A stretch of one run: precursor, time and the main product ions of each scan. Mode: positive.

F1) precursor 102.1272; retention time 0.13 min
60.0424:100%, 60.0793:27%

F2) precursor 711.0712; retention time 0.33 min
177.0323:15%, 179.0289:11%, 283.0329:11%, 285.0293:17%, 336.0334:50%, 338.0307:100%, 340.0273:36%, 391.0304:14%,
393.0271:6%, 442.0335:8%, 444.0309:34%, 446.0275:24%, 497.0303:16%, 499.0275:16%

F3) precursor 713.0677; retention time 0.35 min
179.0401:15%, 285.0468:21%, 336.0534:30%, 338.0509:100%, 340.0479:83%, 342.0438:17%, 391.0537:14%, 393.0507:16%,
444.0568:30%, 446.0543:49%, 448.0500:22%, 499.0566:32%, 501.0537:18%, 713.0658:21%

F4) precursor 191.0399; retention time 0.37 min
114.8977:42%, 116.8906:4%, 156.0481:20%, 162.0701:10%, 162.1135:100%, 173.0263:21%, 191.0430:69%

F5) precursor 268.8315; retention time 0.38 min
104.9922:70%, 112.8958:17%, 186.9946:100%, 218.9431:3%

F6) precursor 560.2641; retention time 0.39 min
136.9400:22%, 202.9704:16%, 218.9442:15%, 276.8985:21%, 284.9719:34%, 292.8761:31%, 366.9791:13%, 440.9079:12%,
456.8849:25%, 502.2546:15%, 520.2593:17%, 538.2766:69%, 538.8867:25%, 560.2579:100%

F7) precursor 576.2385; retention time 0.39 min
136.9404:10%, 218.9422:5%, 276.8965:6%, 284.9713:10%, 292.8770:6%, 294.8735:5%, 300.9451:7%, 316.9208:6%,
502.2594:5%, 520.2726:4%, 538.2318:5%, 538.2808:9%, 560.2576:48%, 576.2361:100%

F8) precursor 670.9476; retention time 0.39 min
136.9399:12%, 218.9426:8%, 234.9167:8%, 276.8979:8%, 284.9703:8%, 292.8745:21%, 294.8708:23%, 316.9190:9%,
474.8549:19%, 490.8277:10%, 506.9423:10%, 560.2673:17%, 572.8313:25%, 576.2358:100%

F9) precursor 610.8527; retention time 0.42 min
136.9395:74%, 202.9677:35%, 218.9425:48%, 234.9169:51%, 284.9710:77%, 300.9472:82%, 316.9216:50%, 332.8940:49%,
414.8988:38%, 448.9731:48%, 464.9502:58%, 512.8739:53%, 546.9545:100%, 610.8484:44%

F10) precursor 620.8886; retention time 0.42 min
136.9401:71%, 218.9408:52%, 234.9157:58%, 284.9728:49%, 292.8743:45%, 300.9462:55%, 316.9201:96%, 332.8934:56%,
512.8753:74%, 522.9115:48%, 546.9565:100%, 551.2311:44%, 610.8473:56%, 620.8859:80%

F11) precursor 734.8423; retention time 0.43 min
136.9406:28%, 218.9404:34%, 284.9714:42%, 292.8731:44%, 300.9465:60%, 382.9474:28%, 464.9495:59%, 480.9209:33%,
546.9539:23%, 562.9241:69%, 628.9488:20%, 662.8914:27%, 726.9334:100%, 727.3893:26%

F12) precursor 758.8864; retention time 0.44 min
218.9450:35%, 292.8735:32%, 300.9450:56%, 316.9205:73%, 398.9212:42%, 464.9539:70%, 480.9293:64%, 496.8997:38%,
546.9498:50%, 554.8562:31%, 562.9305:95%, 578.9035:66%, 734.8402:47%, 758.8752:100%

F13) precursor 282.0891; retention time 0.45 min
135.0843:15%, 162.1053:3%, 198.9961:4%, 212.1294:17%, 277.0853:100%, 277.1099:4%, 277.1252:4%, 277.1411:11%,
277.1714:5%, 282.0875:35%

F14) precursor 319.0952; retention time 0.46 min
94.9294:4%, 136.9401:21%, 138.9382:15%, 218.9422:14%, 220.9420:4%, 234.9167:8%, 256.9922:4%, 274.9128:4%,
300.9462:5%, 316.9169:6%, 317.0858:6%, 317.1357:10%, 317.1604:4%, 319.0959:100%

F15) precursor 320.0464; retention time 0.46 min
136.9421:13%, 138.9378:50%, 173.0107:12%, 218.9466:74%, 220.9451:51%, 234.9188:39%, 274.9090:29%, 279.0418:81%,
300.9507:22%, 301.1282:16%, 316.9232:48%, 317.1300:11%, 317.1508:45%, 320.0471:100%

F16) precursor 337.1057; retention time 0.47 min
136.9434:7%, 138.9375:7%, 277.1146:8%, 279.0411:33%, 301.2127:8%, 317.1388:8%, 319.0951:100%, 319.1969:17%,
320.0390:6%, 320.0501:11%, 320.0987:54%, 320.1672:20%, 320.1899:10%, 337.1042:77%

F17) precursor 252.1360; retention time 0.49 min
101.0619:16%, 235.1691:24%, 252.1362:100%

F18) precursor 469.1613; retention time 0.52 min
409.1662:4%, 453.1670:100%, 463.2686:30%, 469.1636:24%

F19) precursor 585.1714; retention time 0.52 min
355.2602:11%, 423.0960:4%, 453.1677:100%, 463.2582:26%, 463.2826:3%, 469.1594:46%, 469.2359:6%, 585.1733:34%

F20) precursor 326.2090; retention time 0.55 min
88.1130:11%, 162.0656:1%, 249.0824:3%, 261.1076:21%, 266.1533:28%, 266.1711:12%, 309.2222:12%, 309.2345:3%,
326.2094:100%

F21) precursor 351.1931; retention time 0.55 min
186.9964:6%, 261.1116:20%, 266.1539:42%, 269.0005:8%, 291.1529:7%, 291.1974:9%, 326.2112:100%, 351.1959:43%

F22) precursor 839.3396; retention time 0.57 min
425.1357:23%, 453.1677:100%, 473.2641:7%, 839.3408:11%

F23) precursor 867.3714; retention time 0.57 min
451.7221:3%, 453.1659:100%, 454.0578:7%, 454.2443:6%, 454.3811:6%, 454.4105:5%, 454.5562:16%, 454.7219:8%,
454.8803:5%, 455.0573:4%, 867.3686:25%

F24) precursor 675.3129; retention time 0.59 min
415.2127:4%, 437.1930:100%, 453.1642:4%, 502.2838:17%, 502.3146:75%, 675.3132:5%

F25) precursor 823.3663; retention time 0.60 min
409.1618:14%, 437.1927:100%, 453.1681:5%, 502.3136:5%, 823.3652:15%

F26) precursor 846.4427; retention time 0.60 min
119.0860:12%, 135.0806:4%, 281.1392:9%, 415.2112:100%, 432.2381:43%, 846.4424:24%

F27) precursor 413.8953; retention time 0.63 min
119.0846:38%, 143.0710:4%, 155.0690:4%, 199.1064:3%, 209.0818:6%, 263.1255:7%, 351.1434:4%, 397.1607:4%,
397.1992:100%, 397.2324:6%, 397.2409:11%, 397.3168:11%

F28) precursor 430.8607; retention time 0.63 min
119.0847:39%, 133.0634:100%, 135.0810:34%, 151.0743:5%, 279.1209:9%, 297.1134:5%, 297.1329:38%, 396.1979:3%,
397.2141:4%, 414.2141:31%, 414.2838:9%, 415.2107:24%

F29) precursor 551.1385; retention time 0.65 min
137.0706:4%, 415.2098:6%, 453.1677:100%, 454.1700:20%, 514.1819:9%, 514.3143:35%, 551.1359:7%

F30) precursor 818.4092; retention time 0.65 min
119.0851:13%, 135.0793:4%, 281.1384:5%, 387.1893:21%, 404.2119:6%, 415.2112:100%, 432.2379:46%, 453.1678:35%,
454.1694:3%, 551.1592:3%, 551.3123:5%, 818.4194:23%

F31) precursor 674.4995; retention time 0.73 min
175.1320:4%, 437.1916:4%, 459.2838:3%, 473.2634:100%, 614.1803:22%, 657.4771:15%, 674.5042:82%

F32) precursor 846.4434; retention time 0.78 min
119.0860:9%, 281.1391:5%, 415.2126:100%, 432.2398:29%, 846.4445:12%

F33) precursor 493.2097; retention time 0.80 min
313.1237:7%, 331.1297:10%, 377.0889:8%, 395.0998:9%, 416.2259:9%, 430.2298:12%, 447.2058:6%, 448.2073:6%,
451.1658:33%, 458.2253:7%, 475.1473:18%, 475.2409:7%, 475.2881:100%, 493.2109:29%

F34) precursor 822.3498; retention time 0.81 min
437.1927:4%, 453.1674:18%, 454.1699:23%, 498.1479:4%, 557.1637:21%, 616.1766:100%, 676.2310:6%, 822.3437:3%

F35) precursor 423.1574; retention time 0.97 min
119.0852:3%, 133.0674:3%, 135.0802:8%, 157.1048:2%, 217.1235:2%, 247.1302:3%, 263.1260:26%, 350.0983:8%,
397.2005:59%, 407.1248:4%, 407.1822:34%, 414.2311:18%, 414.2676:2%, 423.1578:100%

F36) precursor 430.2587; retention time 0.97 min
133.0644:100%, 251.1272:52%, 263.1259:5%, 369.1819:3%, 385.2005:10%, 397.1973:11%, 407.1422:4%, 407.1814:9%,
414.2262:10%, 423.1559:50%, 430.2563:43%

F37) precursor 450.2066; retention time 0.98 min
119.0848:51%, 205.1546:12%, 251.1293:21%, 349.0991:15%, 359.3005:11%, 383.2935:46%, 401.3037:24%, 405.1553:20%,
419.3139:100%, 423.1515:26%, 430.2584:26%, 433.1779:75%, 436.1638:23%, 436.3423:67%

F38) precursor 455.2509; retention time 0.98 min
59.0626:70%, 251.1308:16%, 349.0962:57%, 365.2849:17%, 401.3041:31%, 419.3170:59%, 423.1602:15%, 430.2594:46%,
433.1790:100%, 436.1722:41%, 436.3372:40%, 450.2166:100%, 450.2968:28%, 455.2558:82%

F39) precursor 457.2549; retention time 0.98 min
59.0629:24%, 161.1295:18%, 198.9898:13%, 355.2119:15%, 423.2473:10%, 430.2330:9%, 433.1760:21%, 436.3349:11%,
440.2635:15%, 440.2769:8%, 450.2231:22%, 455.1655:100%, 455.2542:24%, 457.2562:69%

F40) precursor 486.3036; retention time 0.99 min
88.1132:53%, 327.2002:9%, 440.2700:8%, 441.3730:11%, 455.1677:24%, 455.2054:11%, 455.2553:15%, 455.3077:11%,
457.2491:46%, 457.2783:52%, 484.1191:37%, 484.3083:100%, 484.3763:18%, 484.3896:35%

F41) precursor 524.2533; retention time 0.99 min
181.0331:3%, 331.1293:13%, 339.0485:5%, 377.0915:4%, 395.0992:27%, 451.1630:100%, 455.1631:12%, 457.2531:6%,
457.2865:4%, 467.3163:4%, 484.2993:12%, 484.3864:8%, 486.2687:7%, 486.2990:12%

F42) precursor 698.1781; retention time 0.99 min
498.1492:4%, 521.1404:3%, 557.1639:26%, 616.1783:100%, 638.1597:3%, 656.1703:31%, 676.2344:4%, 698.1797:16%

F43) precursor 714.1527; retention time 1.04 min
184.0726:5%, 468.3102:3%, 469.1148:5%, 524.3147:3%, 525.1813:6%, 537.1151:4%, 542.3234:34%, 610.1439:16%,
654.1337:4%, 672.1396:100%, 690.1459:8%, 714.1509:61%

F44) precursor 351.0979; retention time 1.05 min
119.0898:8%, 152.0678:5%, 153.0732:5%, 231.0920:8%, 233.0620:17%, 277.0879:21%, 291.0616:7%, 321.0183:5%,
327.0759:100%, 337.2192:44%, 344.1988:10%, 344.2244:9%, 344.3140:22%, 351.0980:45%

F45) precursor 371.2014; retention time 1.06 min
59.0630:28%, 145.0981:13%, 175.0167:28%, 185.1359:25%, 193.0649:25%, 221.0992:20%, 259.0708:17%, 277.0863:16%,
315.1372:43%, 319.2167:14%, 327.0769:100%, 344.3172:15%, 351.1049:71%, 351.2505:20%

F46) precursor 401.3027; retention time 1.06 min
88.1143:7%, 131.0919:4%, 133.0646:12%, 134.0694:5%, 187.1134:4%, 234.1223:9%, 313.2407:13%, 327.0833:5%,
337.1785:7%, 365.2858:3%, 372.3111:100%, 372.3366:7%, 383.2912:8%, 401.3019:30%

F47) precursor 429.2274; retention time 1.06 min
59.0703:7%, 119.0844:18%, 145.0981:6%, 147.0957:6%, 233.1156:14%, 234.1207:13%, 313.2388:12%, 345.1342:9%,
365.2899:9%, 372.3122:100%, 372.3425:5%, 383.2886:13%, 384.1757:5%, 401.3048:70%

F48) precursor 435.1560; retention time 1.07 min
119.0830:5%, 120.0910:1%, 372.3137:32%, 401.2173:8%, 401.3059:34%, 429.1564:3%, 429.2427:17%, 429.2953:2%,
429.3260:13%, 435.1595:100%

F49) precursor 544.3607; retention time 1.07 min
88.1133:31%, 184.0721:55%, 371.2280:23%, 435.1692:15%, 440.1227:7%, 457.2632:19%, 469.0983:8%, 469.2389:8%,
502.3113:79%, 511.3704:12%, 511.3910:19%, 526.3129:22%, 528.3077:10%, 528.4056:100%

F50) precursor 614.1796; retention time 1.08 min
184.0756:10%, 371.2334:1%, 435.1564:2%, 502.2857:3%, 502.3293:2%, 511.3896:7%, 511.4201:2%, 527.1884:4%,
528.4100:14%, 544.3474:32%, 544.4004:1%, 555.1729:14%, 612.2084:2%, 614.1815:100%

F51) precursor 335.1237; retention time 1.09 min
97.0995:10%, 121.0267:11%, 149.0233:100%, 205.0857:30%, 292.9824:24%, 313.0557:6%, 313.1194:12%, 313.1498:37%,
313.1794:12%, 313.2155:18%, 313.2480:30%, 317.2714:25%

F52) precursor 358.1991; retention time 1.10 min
91.0543:11%, 149.0285:6%, 167.0990:6%, 173.1313:6%, 191.0755:9%, 205.0861:19%, 292.9872:16%, 313.1369:15%,
335.1271:100%, 335.1557:9%, 335.2151:9%, 335.2448:6%, 341.0891:84%, 358.1963:21%

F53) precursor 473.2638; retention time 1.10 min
59.0622:54%, 205.1550:4%, 223.1694:9%, 264.1311:5%, 297.1231:4%, 335.2173:4%, 339.2565:6%, 398.2079:29%,
398.3269:92%, 417.2155:7%, 445.3341:5%, 462.2829:19%, 462.3508:16%, 473.2658:100%

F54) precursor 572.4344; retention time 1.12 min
184.0724:62%, 518.3201:5%, 550.3246:6%, 555.4081:3%, 566.3176:9%, 568.3372:100%, 572.4366:12%

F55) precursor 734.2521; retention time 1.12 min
184.0729:4%, 550.3354:5%, 555.4131:6%, 557.1636:3%, 568.3387:45%, 572.4366:16%, 616.1748:100%, 656.1706:7%,
674.2295:24%, 676.2370:8%, 734.2457:12%

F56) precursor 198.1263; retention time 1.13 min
115.0509:2%, 128.0621:3%, 130.0646:5%, 143.0675:3%, 152.0658:3%, 165.0717:6%, 167.0734:25%, 168.0811:16%,
180.0814:2%, 181.0908:3%, 182.0961:64%, 196.1163:2%, 198.1262:100%

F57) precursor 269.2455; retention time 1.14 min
135.1299:5%, 141.0659:8%, 142.0665:5%, 143.0687:5%, 154.0698:16%, 166.0642:6%, 167.0708:45%, 168.0778:31%,
180.0789:12%, 181.0883:10%, 182.0956:100%, 198.1267:62%, 198.1449:10%, 269.2481:5%

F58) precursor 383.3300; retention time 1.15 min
133.0641:11%, 149.0237:29%, 167.0432:5%, 256.2638:42%, 274.2728:25%, 279.0926:8%, 279.1600:22%, 283.2613:10%,
301.1385:13%, 318.2396:18%, 318.2992:95%, 318.3280:5%, 348.2875:7%, 383.3308:100%

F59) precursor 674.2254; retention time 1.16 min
498.1494:4%, 557.1624:27%, 614.1816:18%, 616.1763:100%

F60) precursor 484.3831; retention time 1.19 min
88.1156:10%, 133.0856:6%, 207.1035:14%, 263.1284:20%, 299.1540:10%, 327.1989:9%, 397.2006:100%, 399.2080:11%,
399.2463:14%, 399.3293:27%, 442.2596:23%, 442.3511:55%, 449.3681:12%, 467.3757:23%

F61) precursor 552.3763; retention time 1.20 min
146.9816:6%, 184.0725:6%, 337.2730:13%, 483.2468:40%, 494.3252:27%, 516.3040:5%, 525.1787:4%, 532.2856:5%,
542.3214:100%, 552.3775:3%

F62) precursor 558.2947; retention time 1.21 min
86.0969:1%, 162.9552:4%, 184.0730:4%, 337.2735:4%, 476.3088:2%, 483.2470:11%, 494.3228:19%, 499.2202:23%,
516.3180:1%, 525.1804:2%, 532.2727:2%, 542.3182:32%, 552.3716:1%, 558.2944:100%

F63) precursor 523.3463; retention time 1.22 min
124.9961:3%, 127.0043:3%, 184.0725:35%, 185.0748:20%, 186.0783:29%, 187.0816:6%, 443.3322:2%, 505.3356:5%,
523.3488:100%

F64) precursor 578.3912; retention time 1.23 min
184.0733:37%, 185.0763:8%, 186.0780:5%, 520.3416:37%, 528.3360:9%, 544.3400:4%, 546.3461:100%, 578.3905:4%

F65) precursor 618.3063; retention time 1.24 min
104.1083:3%, 337.2041:6%, 473.1989:4%, 499.2126:4%, 502.2601:8%, 520.3383:6%, 531.2474:17%, 546.3455:6%,
547.2216:9%, 558.2875:17%, 559.1693:18%, 590.3184:28%, 606.2958:30%, 618.3083:100%

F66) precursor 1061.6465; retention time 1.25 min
483.2485:3%, 494.3231:7%, 542.3206:13%, 544.3392:7%, 1037.6543:77%, 1061.6531:100%

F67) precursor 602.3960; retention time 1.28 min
184.0732:47%, 526.3286:4%, 544.3386:73%, 550.3309:12%, 568.3392:100%, 602.3912:8%

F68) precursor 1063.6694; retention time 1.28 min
184.0732:2%, 502.3276:1%, 520.3408:12%, 526.3284:1%, 544.3410:9%, 623.4392:1%, 1039.6727:12%, 1060.2668:1%,
1063.6699:100%

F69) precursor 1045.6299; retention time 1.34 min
184.0730:11%, 502.3270:3%, 520.3383:44%, 526.3302:3%, 544.3390:100%, 1045.6235:67%

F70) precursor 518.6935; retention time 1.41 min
124.9994:3%, 146.9809:30%, 184.0728:84%, 313.2733:50%, 459.2474:100%, 473.1957:4%, 478.3255:4%, 496.3389:61%

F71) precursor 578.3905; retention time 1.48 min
184.0729:39%, 459.2485:4%, 502.3280:12%, 518.3207:17%, 520.3394:100%, 578.3881:6%

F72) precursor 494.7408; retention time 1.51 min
104.1063:3%, 124.9977:12%, 184.0717:100%, 476.3068:11%

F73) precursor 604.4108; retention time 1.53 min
184.0735:12%, 387.2894:4%, 409.2744:3%, 533.2636:58%, 546.3542:66%, 570.3539:15%, 592.3361:100%, 604.4098:15%

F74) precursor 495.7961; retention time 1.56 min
86.0975:4%, 104.1077:17%, 124.9995:6%, 184.0733:100%, 313.2730:5%, 400.3421:8%, 478.3283:26%

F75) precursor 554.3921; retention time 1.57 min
184.0728:34%, 478.3292:6%, 496.3390:100%, 528.3445:7%, 546.3533:50%, 554.3901:8%

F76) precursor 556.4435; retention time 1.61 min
89.0603:5%, 133.0853:11%, 177.1113:5%, 184.0733:30%, 283.1742:1%, 327.2015:1%, 371.2267:38%, 498.3456:4%,
504.3405:2%, 522.3542:27%, 539.4145:5%, 556.4409:100%

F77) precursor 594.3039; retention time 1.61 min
104.1071:4%, 133.0854:4%, 177.1120:3%, 371.2262:44%, 478.2592:6%, 522.3552:9%, 534.2795:4%, 539.4157:6%,
556.4398:100%, 594.3062:82%

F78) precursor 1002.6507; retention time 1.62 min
459.2785:12%, 496.3391:35%, 497.3452:5%, 518.3212:19%, 594.3082:5%, 644.4923:47%, 991.6710:100%, 992.6710:34%,
1002.6603:20%

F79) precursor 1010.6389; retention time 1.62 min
496.3372:12%, 510.3497:4%, 518.3175:7%, 534.2916:4%, 762.9793:4%, 926.5215:3%, 991.6714:39%, 992.6801:11%,
1002.6589:100%, 1003.1609:98%, 1010.6452:98%

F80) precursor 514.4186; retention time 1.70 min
133.0859:10%, 134.0894:4%, 177.1113:4%, 178.1141:3%, 221.1369:3%, 327.1986:12%, 328.2042:18%, 329.2073:23%,
442.2791:6%, 468.3890:3%, 489.3139:36%, 497.4007:13%, 501.3517:13%, 514.4208:100%

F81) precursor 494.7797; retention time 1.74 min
184.0733:8%, 308.2961:4%, 339.2887:100%, 435.1691:4%, 462.3039:5%, 480.3068:51%

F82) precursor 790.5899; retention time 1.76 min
89.0606:1%, 124.9995:2%, 133.0853:3%, 177.1113:2%, 184.0732:16%, 313.2748:2%, 419.2543:1%, 478.3294:4%,
496.3392:10%, 547.3284:1%, 591.3600:12%, 773.5612:2%, 788.0478:1%, 790.5891:100%

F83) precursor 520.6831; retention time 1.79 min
104.1072:12%, 124.9994:3%, 184.0726:74%, 429.3166:100%, 459.2472:4%, 460.2510:4%, 461.2520:13%, 485.2629:5%,
496.3383:10%, 502.3293:19%, 518.3201:9%

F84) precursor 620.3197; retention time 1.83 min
104.1070:3%, 184.0725:12%, 445.2006:3%, 475.2162:5%, 501.2282:3%, 504.2757:9%, 554.3613:5%, 560.3013:14%,
572.3707:73%, 620.3234:100%

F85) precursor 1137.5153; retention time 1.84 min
522.3552:14%, 616.1777:6%, 1043.7048:46%, 1137.5271:100%

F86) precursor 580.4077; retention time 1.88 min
184.0731:14%, 504.3438:5%, 522.3553:100%, 540.3645:16%, 580.4058:8%

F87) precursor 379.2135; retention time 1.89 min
298.2733:18%, 319.1932:36%, 337.2055:100%, 355.2171:11%, 360.2292:3%, 379.2177:9%

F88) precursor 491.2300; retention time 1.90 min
117.0106:4%, 147.0195:5%, 165.0308:13%, 183.0406:18%, 229.0025:47%, 308.2948:5%, 339.2896:55%, 379.1069:9%,
435.1701:100%, 462.2960:12%, 480.3069:69%, 480.3424:25%, 491.2322:14%

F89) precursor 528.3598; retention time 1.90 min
165.0309:10%, 183.0412:17%, 229.0036:30%, 339.2904:21%, 379.1082:10%, 417.1611:5%, 425.2704:7%, 435.1698:81%,
469.2929:36%, 480.3101:31%, 480.3465:10%, 487.2043:15%, 491.2290:7%, 528.3633:100%

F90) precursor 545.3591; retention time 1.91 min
104.1074:7%, 146.9808:6%, 339.2897:11%, 340.2928:4%, 485.2640:100%, 486.2671:74%

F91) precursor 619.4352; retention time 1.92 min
133.0852:3%, 177.1113:4%, 415.2532:32%, 555.1694:3%, 597.4518:3%, 614.1795:6%, 614.4840:78%, 619.4395:100%

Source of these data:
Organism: Mus musculus
Preparation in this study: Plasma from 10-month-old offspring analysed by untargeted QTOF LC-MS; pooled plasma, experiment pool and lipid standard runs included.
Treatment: maternal control diet, no BPA
Time: 10 months
Material: plasma
Dataset: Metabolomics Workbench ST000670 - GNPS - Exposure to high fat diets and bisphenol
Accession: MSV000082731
